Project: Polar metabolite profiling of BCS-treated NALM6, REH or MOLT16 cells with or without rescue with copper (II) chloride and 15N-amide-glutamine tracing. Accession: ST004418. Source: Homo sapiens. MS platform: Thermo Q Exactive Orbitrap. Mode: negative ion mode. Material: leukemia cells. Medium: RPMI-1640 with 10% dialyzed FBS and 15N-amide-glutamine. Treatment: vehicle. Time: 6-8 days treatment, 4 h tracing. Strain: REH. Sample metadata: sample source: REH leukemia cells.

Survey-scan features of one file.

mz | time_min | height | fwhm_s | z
333.020 | 7.48 | 1.2e6 | 3 | 1
586.994 | 7.48 | 1.2e6 | 2 | -
275.998 | 7.48 | 9.5e5 | 3 | 1
409.044 | 7.48 | 8.8e5 | 2 | -
228.997 | 7.48 | 8.2e5 | 3 | -
289.030 | 7.48 | 8.1e5 | 3 | -
304.036 | 7.48 | 7.1e5 | 3 | -
265.057 | 7.48 | 7.0e5 | 3 | -
229.987 | 7.48 | 6.8e5 | 7 | -
406.044 | 7.48 | 6.4e5 | 3 | -
397.042 | 7.48 | 5.9e5 | 3 | 1
405.030 | 7.48 | 5.8e5 | 3 | 1
255.234 | 7.48 | 4.9e5 | 4 | 1
243.052 | 7.48 | 4.8e5 | 3 | -
242.029 | 7.48 | 4.5e5 | 4 | 1
259.047 | 7.48 | 3.9e5 | 3 | -
593.960 | 7.48 | 3.7e5 | 7 | -
294.994 | 7.48 | 3.6e5 | 3 | -
303.036 | 7.48 | 3.5e5 | 3 | -
317.052 | 7.48 | 2.5e5 | 11 | -
293.177 | 7.48 | 2.4e5 | 3 | -
183.031 | 7.48 | 2.3e5 | 4 | -
283.265 | 7.48 | 2.2e5 | 4 | -
85.005 | 7.48 | 2.2e5 | 15 | -
514.031 | 7.48 | 2.2e5 | 3 | -
242.177 | 7.48 | 2.0e5 | 6 | -
487.096 | 7.48 | 1.9e5 | 3 | -
406.993 | 7.48 | 1.9e5 | 9 | -
286.920 | 7.48 | 1.8e5 | 6 | -
277.057 | 7.48 | 1.8e5 | 6 | -
245.040 | 7.48 | 1.8e5 | 4 | -
381.041 | 7.48 | 1.8e5 | 3 | -
136.053 | 7.48 | 1.8e5 | 6 | -
219.052 | 7.48 | 1.7e5 | 21 | -
245.079 | 7.48 | 1.7e5 | 3 | -
276.017 | 7.48 | 1.7e5 | 4 | -
287.059 | 7.49 | 2.6e5 | 3 | -
303.975 | 7.49 | 2.1e5 | 3 | -
99.009 | 7.50 | 1.7e6 | 6 | -
96.970 | 7.50 | 2.0e5 | 9 | -
